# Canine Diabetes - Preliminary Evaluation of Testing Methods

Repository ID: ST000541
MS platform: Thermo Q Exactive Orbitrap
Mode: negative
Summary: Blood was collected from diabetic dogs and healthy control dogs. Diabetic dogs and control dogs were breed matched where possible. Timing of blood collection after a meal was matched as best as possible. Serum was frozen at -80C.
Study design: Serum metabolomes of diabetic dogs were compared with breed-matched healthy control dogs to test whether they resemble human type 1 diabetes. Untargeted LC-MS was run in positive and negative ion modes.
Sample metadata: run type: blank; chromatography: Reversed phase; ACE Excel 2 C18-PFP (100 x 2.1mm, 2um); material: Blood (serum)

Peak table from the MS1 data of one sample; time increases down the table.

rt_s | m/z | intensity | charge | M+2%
47 | 135.030 | 4.6e4 | - | -
47 | 158.920 | 3.3e4 | - | -
47 | 158.892 | 1.2e5 | - | -
47 | 89.075 | 7.2e4 | - | -
47 | 270.815 | 4.3e4 | - | -
47 | 84.009 | 1.2e5 | - | -
47 | 377.085 | 1.1e5 | 1 | 37
47 | 214.853 | 9.7e4 | - | -
47 | 210.972 | 5.1e4 | - | -
47 | 88.901 | 4.9e4 | - | -
47 | 264.861 | 1.5e5 | - | -
47 | 284.846 | 1.2e5 | - | -
47 | 222.886 | 1.2e5 | - | -
47 | 228.884 | 8.1e4 | - | -
47 | 208.899 | 5.8e4 | - | -
47 | 174.088 | 5.6e4 | - | -
47 | 338.864 | 5.4e4 | - | -
47 | 220.798 | 5.0e4 | - | -
47 | 138.875 | 3.4e4 | - | -
48 | 206.902 | 2.7e5 | - | -
48 | 144.870 | 2.1e5 | - | -
48 | 316.882 | 1.1e5 | - | -
48 | 76.958 | 1.1e5 | - | -
48 | 286.843 | 1.1e5 | - | -
48 | 118.952 | 1.1e5 | - | -
48 | 370.901 | 9.8e4 | - | -
48 | 318.879 | 8.1e4 | - | -
48 | 280.906 | 6.7e4 | - | -
48 | 272.813 | 5.8e4 | - | -
48 | 392.883 | 3.2e4 | - | -
48 | 154.928 | 1.4e5 | - | -
48 | 212.857 | 1.1e5 | - | -
48 | 132.946 | 1.0e5 | - | -
48 | 262.784 | 9.9e4 | - | -
48 | 168.929 | 8.3e4 | - | -
48 | 280.826 | 7.3e4 | - | -
48 | 130.952 | 6.4e4 | - | -
48 | 142.950 | 5.1e4 | - | -
48 | 266.858 | 4.7e4 | - | -
48 | 134.943 | 4.6e4 | - | -
48 | 218.801 | 4.2e4 | - | -
48 | 288.840 | 4.1e4 | - | -
48 | 330.771 | 3.7e4 | - | -
48 | 216.851 | 3.4e4 | - | -
48 | 74.961 | 2.6e5 | - | -
48 | 262.863 | 1.4e5 | - | -
48 | 226.887 | 1.3e5 | - | -
48 | 132.921 | 1.0e5 | - | -
48 | 126.904 | 9.0e4 | - | -
48 | 340.937 | 7.3e4 | - | -
48 | 214.934 | 6.6e4 | - | -
48 | 128.901 | 6.1e4 | - | -
48 | 212.887 | 5.4e4 | - | -
48 | 260.787 | 5.3e4 | - | -
48 | 156.925 | 5.2e4 | - | -
48 | 340.861 | 4.7e4 | - | -
48 | 197.736 | 3.9e4 | - | -
48 | 358.948 | 3.8e4 | - | -
48 | 120.949 | 3.8e4 | - | -
48 | 198.888 | 1.1e5 | - | -
48 | 536.896 | 8.0e4 | - | -
48 | 224.882 | 7.5e4 | - | -
48 | 264.781 | 6.5e4 | - | -
48 | 138.965 | 6.1e4 | - | -
48 | 160.990 | 4.6e4 | - | -
48 | 446.901 | 4.6e4 | - | -
48 | 99.020 | 4.1e4 | - | -
48 | 214.884 | 3.8e4 | - | -
48 | 170.926 | 3.5e4 | - | -
48 | 193.014 | 3.5e4 | - | -
48 | 126.980 | 3.4e4 | - | -
48 | 195.885 | 3.3e4 | - | -
48 | 266.779 | 3.3e4 | - | -
48 | 258.924 | 3.2e5 | 1 | 33
48 | 424.920 | 2.6e5 | 1 | -
48 | 157.037 | 2.0e5 | - | -
48 | 278.829 | 9.0e4 | - | -
48 | 89.075 | 7.0e4 | - | -
48 | 184.970 | 6.1e4 | - | -
48 | 213.853 | 3.2e4 | - | -
49 | 172.970 | 7.5e4 | - | -
49 | 93.007 | 5.8e4 | - | -
49 | 166.933 | 4.4e4 | - | -
49 | 372.898 | 3.2e4 | - | -
49 | 140.913 | 9.3e4 | - | -
49 | 194.931 | 8.2e4 | - | -
49 | 154.919 | 4.5e4 | - | -
49 | 128.980 | 1.2e5 | - | -
49 | 142.910 | 6.3e4 | - | -
49 | 208.947 | 6.2e4 | - | -
49 | 211.981 | 4.0e4 | - | -
49 | 138.921 | 3.3e4 | - | -
49 | 84.951 | 2.5e5 | - | -
49 | 210.914 | 5.2e4 | - | -
49 | 231.955 | 4.5e4 | - | -
49 | 168.949 | 4.3e4 | - | -
49 | 122.947 | 3.5e4 | - | -
50 | 252.907 | 1.1e5 | - | -
50 | 209.834 | 7.7e4 | - | -
50 | 152.986 | 6.4e4 | - | -
50 | 185.022 | 3.9e4 | - | -
50 | 187.874 | 3.5e4 | - | -
50 | 201.969 | 2.2e5 | - | -
50 | 205.840 | 2.2e5 | - | -
50 | 149.009 | 6.7e4 | - | -
50 | 186.892 | 4.2e4 | - | -
50 | 96.009 | 4.1e4 | - | -
50 | 188.907 | 3.9e4 | - | -
50 | 230.899 | 8.7e4 | - | -
50 | 202.969 | 8.7e4 | - | -
50 | 170.945 | 7.6e4 | - | -
50 | 172.868 | 7.0e4 | - | -
50 | 126.881 | 5.0e4 | - | -
50 | 254.904 | 3.8e4 | - | -
50 | 105.019 | 6.7e4 | - | -
50 | 138.929 | 4.3e4 | - | -
50 | 161.850 | 3.5e4 | - | -
50 | 274.889 | 5.1e4 | - | -
50 | 131.010 | 4.5e4 | - | -
50 | 177.845 | 3.7e4 | - | -
51 | 208.917 | 1.6e5 | - | -
51 | 170.871 | 1.1e5 | - | -
51 | 228.903 | 3.6e4 | - | -
51 | 178.884 | 2.8e5 | - | -
51 | 136.932 | 1.1e5 | - | -
51 | 246.970 | 6.5e4 | - | -
51 | 440.885 | 3.4e4 | - | -
51 | 100.988 | 8.1e4 | - | -
51 | 89.076 | 5.0e4 | - | -
51 | 288.858 | 3.4e4 | - | -
52 | 290.861 | 4.6e4 | - | -
52 | 435.044 | 9.3e4 | 1 | 64
52 | 180.881 | 8.9e4 | - | -
52 | 445.073 | 8.4e4 | - | -
52 | 341.108 | 2.4e5 | 1 | -
52 | 115.015 | 7.4e4 | - | -
52 | 447.071 | 3.2e4 | - | -
52 | 455.102 | 7.5e4 | - | -
52 | 489.062 | 4.4e4 | - | -
53 | 180.900 | 1.4e5 | - | -
53 | 530.880 | 4.6e4 | - | -
53 | 238.931 | 3.8e4 | - | -
53 | 166.924 | 1.8e5 | - | -
53 | 182.896 | 5.1e4 | - | -
53 | 343.994 | 1.1e5 | 1 | -
53 | 230.976 | 4.2e4 | - | -
54 | 133.991 | 6.6e4 | - | -
54 | 193.036 | 3.4e4 | - | -
54 | 91.059 | 1.8e5 | - | -
54 | 201.068 | 1.3e5 | - | -
54 | 169.058 | 8.1e4 | - | -
54 | 191.040 | 7.5e4 | - | -
54 | 210.972 | 6.4e4 | - | -
54 | 88.899 | 6.0e4 | - | -
54 | 245.058 | 3.6e4 | - | -
54 | 232.915 | 8.7e4 | - | -
54 | 259.816 | 7.0e4 | - | -
55 | 257.819 | 1.9e5 | - | -
55 | 232.974 | 1.7e5 | - | -
55 | 231.978 | 4.8e4 | - | -
55 | 99.008 | 3.5e4 | - | -
55 | 212.967 | 3.3e4 | - | -
55 | 255.822 | 2.0e5 | - | -
55 | 149.045 | 7.2e4 | - | -
55 | 132.030 | 9.3e4 | - | -
55 | 100.988 | 8.1e4 | - | -
56 | 88.965 | 1.8e5 | - | -
56 | 92.007 | 1.6e5 | - | -
56 | 89.011 | 1.4e5 | - | -
56 | 92.025 | 6.0e4 | - | -
57 | 136.910 | 8.2e4 | - | -
57 | 88.899 | 8.5e4 | - | -
57 | 100.988 | 8.5e4 | - | -
57 | 89.075 | 1.1e5 | - | -
58 | 89.077 | 6.6e4 | - | -
58 | 88.901 | 6.2e4 | - | -
58 | 92.928 | 2.3e5 | - | -
58 | 100.946 | 1.7e5 | - | -
58 | 92.974 | 6.1e4 | - | -
59 | 102.020 | 4.9e4 | - | -
59 | 215.033 | 7.6e4 | - | -
60 | 89.075 | 6.8e4 | - | -
60 | 310.932 | 3.5e4 | - | -
61 | 135.971 | 9.0e4 | - | -
62 | 92.007 | 1.7e5 | - | -
62 | 89.075 | 7.4e4 | - | -
63 | 88.899 | 6.0e4 | - | -
63 | 88.901 | 4.2e4 | - | -
63 | 92.007 | 1.6e5 | - | -
63 | 244.991 | 4.1e4 | - | -
63 | 144.030 | 3.4e4 | - | -
64 | 115.004 | 4.5e4 | - | -
64 | 112.999 | 2.3e5 | - | -
65 | 146.046 | 3.4e4 | - | -
65 | 100.988 | 8.6e4 | - | -
66 | 92.928 | 1.4e5 | - | -
66 | 100.988 | 9.3e4 | - | -
67 | 256.901 | 4.2e4 | - | -
68 | 89.076 | 5.9e4 | - | -
68 | 89.011 | 1.3e5 | - | -
68 | 159.005 | 3.5e4 | - | -
69 | 103.003 | 2.3e5 | - | -
69 | 144.923 | 7.9e4 | - | -
70 | 316.948 | 3.2e4 | - | -
71 | 116.035 | 3.9e4 | - | -
71 | 117.019 | 6.6e4 | - | -
71 | 100.988 | 7.8e4 | - | -
72 | 123.902 | 3.5e4 | - | -
73 | 306.961 | 6.1e4 | - | -
73 | 232.939 | 4.1e4 | - | -
73 | 201.001 | 3.3e5 | 1 | 5
73 | 146.983 | 2.7e5 | - | -
73 | 201.038 | 1.5e5 | - | -
73 | 262.972 | 1.4e5 | - | -
73 | 129.017 | 1.2e5 | - | -
73 | 187.042 | 1.0e5 | - | -
73 | 188.949 | 8.1e4 | - | -
73 | 148.980 | 8.0e4 | - | -
73 | 224.999 | 4.9e4 | - | -
73 | 178.920 | 4.0e4 | - | -
73 | 196.957 | 3.5e4 | - | -
73 | 208.955 | 7.6e4 | - | -
73 | 263.008 | 6.9e4 | - | -
73 | 286.970 | 6.6e4 | - | -
73 | 213.889 | 5.2e4 | - | -
73 | 178.994 | 3.9e4 | - | -
73 | 149.009 | 3.7e4 | - | -
73 | 115.021 | 3.5e4 | - | -
73 | 119.035 | 1.0e5 | - | -
74 | 148.025 | 6.4e4 | - | -
74 | 112.004 | 5.6e4 | - | -
74 | 145.014 | 3.3e4 | - | -
75 | 102.949 | 3.9e4 | - | -
75 | 101.007 | 3.7e4 | - | -
75 | 205.840 | 6.4e4 | - | -
75 | 207.837 | 5.0e4 | - | -
76 | 92.007 | 1.6e5 | - | -
76 | 308.915 | 3.9e4 | - | -
76 | 88.901 | 3.5e4 | - | -
76 | 130.015 | 1.3e5 | - | -
76 | 146.010 | 4.2e4 | - | -
76 | 89.077 | 3.3e4 | - | -
77 | 84.009 | 9.4e4 | - | -
77 | 150.983 | 3.5e4 | - | -
79 | 88.899 | 9.3e4 | - | -
79 | 97.004 | 3.7e4 | - | -
79 | 89.075 | 8.5e4 | - | -
79 | 115.999 | 4.5e4 | - | -
80 | 304.915 | 5.1e4 | - | -
81 | 198.936 | 1.9e5 | - | -
81 | 100.988 | 9.6e4 | - | -
81 | 86.007 | 3.2e4 | - | -
81 | 89.075 | 8.1e4 | - | -
82 | 88.901 | 3.4e4 | - | -
84 | 92.007 | 1.6e5 | - | -
85 | 89.075 | 9.1e4 | - | -
86 | 88.899 | 8.2e4 | - | -
86 | 310.932 | 3.3e4 | - | -
86 | 89.076 | 7.6e4 | - | -
86 | 88.901 | 6.3e4 | - | -
87 | 126.936 | 4.8e4 | - | -
88 | 100.988 | 1.0e5 | - | -
89 | 206.972 | 4.8e4 | - | -
89 | 144.945 | 3.2e4 | - | -
89 | 224.963 | 6.9e4 | - | -
89 | 89.010 | 1.8e5 | - | -
90 | 89.075 | 8.8e4 | - | -
90 | 88.899 | 8.7e4 | - | -
91 | 147.030 | 4.5e4 | - | -
92 | 100.988 | 1.0e5 | - | -
93 | 254.884 | 3.4e4 | - | -
94 | 231.931 | 3.9e4 | - | -
95 | 89.075 | 9.4e4 | - | -
95 | 88.901 | 5.0e4 | - | -
97 | 89.010 | 1.9e5 | - | -
97 | 88.899 | 8.6e4 | - | -
98 | 100.988 | 1.1e5 | - | -
98 | 203.983 | 3.5e4 | - | -
99 | 89.077 | 4.7e4 | - | -
99 | 312.895 | 4.3e4 | - | -
99 | 156.963 | 3.8e4 | - | -
100 | 115.004 | 3.6e4 | - | -
100 | 328.908 | 4.8e4 | - | -
100 | 302.898 | 3.4e4 | - | -
100 | 113.024 | 3.5e4 | - | -
101 | 100.988 | 1.1e5 | - | -
101 | 89.011 | 1.5e5 | - | -
101 | 340.937 | 3.6e4 | - | -
102 | 89.010 | 2.0e5 | - | -
102 | 374.912 | 4.9e4 | - | -
103 | 263.939 | 3.4e4 | - | -
103 | 89.075 | 7.7e4 | - | -
104 | 330.923 | 4.0e4 | - | -
105 | 88.899 | 7.9e4 | - | -
106 | 322.898 | 2.0e5 | - | -
106 | 100.988 | 1.2e5 | - | -
106 | 87.045 | 1.1e5 | - | -
106 | 131.035 | 9.6e4 | - | -
106 | 246.945 | 3.9e4 | - | -
107 | 167.021 | 1.2e5 | - | -
107 | 199.022 | 3.7e4 | - | -
107 | 240.012 | 5.1e4 | - | -
107 | 257.993 | 3.7e4 | - | -
107 | 185.994 | 3.6e4 | - | -
107 | 196.023 | 1.1e5 | - | -
108 | 344.880 | 6.1e4 | - | -
108 | 226.928 | 3.4e4 | - | -
109 | 284.917 | 6.6e4 | - | -
109 | 89.076 | 3.4e4 | - | -
109 | 208.937 | 6.6e4 | - | -
111 | 88.965 | 2.1e5 | - | -
111 | 89.042 | 4.0e4 | - | -
112 | 442.975 | 3.9e4 | - | -
112 | 92.007 | 1.8e5 | - | -
112 | 197.328 | 9.5e4 | - | -
112 | 115.022 | 5.5e4 | - | -
112 | 310.993 | 5.5e4 | - | -
112 | 411.049 | 5.1e4 | - | -
112 | 355.022 | 4.3e4 | - | -
112 | 223.036 | 2.7e5 | - | -
112 | 225.031 | 2.6e5 | - | -
112 | 241.004 | 2.2e5 | - | -
112 | 287.009 | 1.7e5 | - | -
112 | 439.050 | 1.3e5 | - | -
112 | 316.987 | 7.8e4 | - | -
112 | 84.009 | 7.4e4 | - | -
112 | 455.016 | 7.4e4 | - | -
112 | 348.979 | 7.3e4 | - | -
112 | 121.030 | 6.1e4 | - | -
112 | 449.006 | 5.9e4 | - | -
112 | 222.039 | 5.4e4 | - | -
112 | 258.968 | 5.4e4 | - | -
112 | 276.981 | 5.2e4 | - | -
112 | 152.047 | 4.4e4 | - | -
112 | 419.045 | 4.3e4 | - | -
112 | 545.010 | 3.6e4 | - | -
113 | 134.036 | 2.0e5 | - | -
113 | 254.999 | 1.8e5 | - | -
113 | 433.034 | 1.7e5 | - | -
113 | 89.042 | 1.5e5 | - | -
113 | 340.954 | 1.5e5 | - | -
113 | 420.995 | 1.2e5 | - | -
113 | 337.011 | 9.7e4 | - | -
113 | 295.007 | 8.8e4 | - | -
113 | 827.257 | 8.2e4 | - | -
113 | 111.009 | 7.1e4 | - | -
113 | 330.952 | 6.8e4 | - | -
113 | 308.014 | 5.7e4 | - | -
113 | 631.081 | 5.5e4 | - | -
113 | 330.999 | 1.8e5 | - | -
113 | 296.964 | 9.2e4 | - | -
113 | 416.065 | 6.0e4 | - | -
113 | 224.035 | 5.9e4 | - | -
113 | 300.016 | 5.3e4 | - | -
113 | 302.996 | 5.1e4 | - | -
113 | 637.097 | 3.8e4 | - | -
113 | 419.073 | 3.4e4 | - | -
113 | 324.982 | 2.8e5 | - | -
113 | 301.013 | 2.0e5 | - | -
113 | 523.029 | 9.7e4 | - | -
113 | 286.934 | 7.2e4 | - | -
113 | 529.046 | 6.1e4 | - | -
113 | 270.963 | 5.4e4 | - | -
113 | 311.021 | 5.3e4 | - | -
113 | 89.075 | 1.0e5 | - | -
113 | 196.747 | 9.2e4 | - | -
113 | 392.969 | 4.7e4 | - | -
113 | 144.977 | 4.3e4 | - | -
113 | 318.946 | 4.0e4 | - | -
113 | 470.987 | 3.4e4 | - | -
113 | 195.034 | 3.4e4 | - | -
113 | 328.991 | 1.6e5 | - | -
113 | 436.959 | 9.6e4 | - | -
113 | 302.974 | 3.5e4 | - | -
114 | 100.988 | 1.4e5 | - | -
114 | 88.899 | 1.2e5 | - | -
114 | 256.996 | 6.1e4 | - | -
114 | 239.008 | 5.0e4 | - | -
114 | 88.901 | 1.1e5 | - | -
115 | 100.988 | 1.4e5 | - | -
115 | 278.980 | 7.2e4 | - | -
115 | 89.077 | 8.8e4 | - | -
115 | 92.025 | 3.4e4 | - | -
117 | 164.947 | 3.6e4 | - | -
117 | 118.942 | 3.5e4 | - | -
117 | 137.036 | 1.1e5 | 1 | -
117 | 183.041 | 6.1e4 | - | -
117 | 139.051 | 4.8e4 | - | -
117 | 252.107 | 3.4e4 | - | -
118 | 208.937 | 7.5e4 | - | -
118 | 173.045 | 1.0e5 | - | -
119 | 89.075 | 9.7e4 | - | -
119 | 257.819 | 7.7e4 | - | -
119 | 136.910 | 3.8e4 | - | -
120 | 207.837 | 3.6e4 | - | -
121 | 197.808 | 1.1e5 | - | -
121 | 195.811 | 9.6e4 | - | -
121 | 88.899 | 8.0e4 | - | -
121 | 255.822 | 7.3e4 | - | -
121 | 94.924 | 4.1e4 | - | -
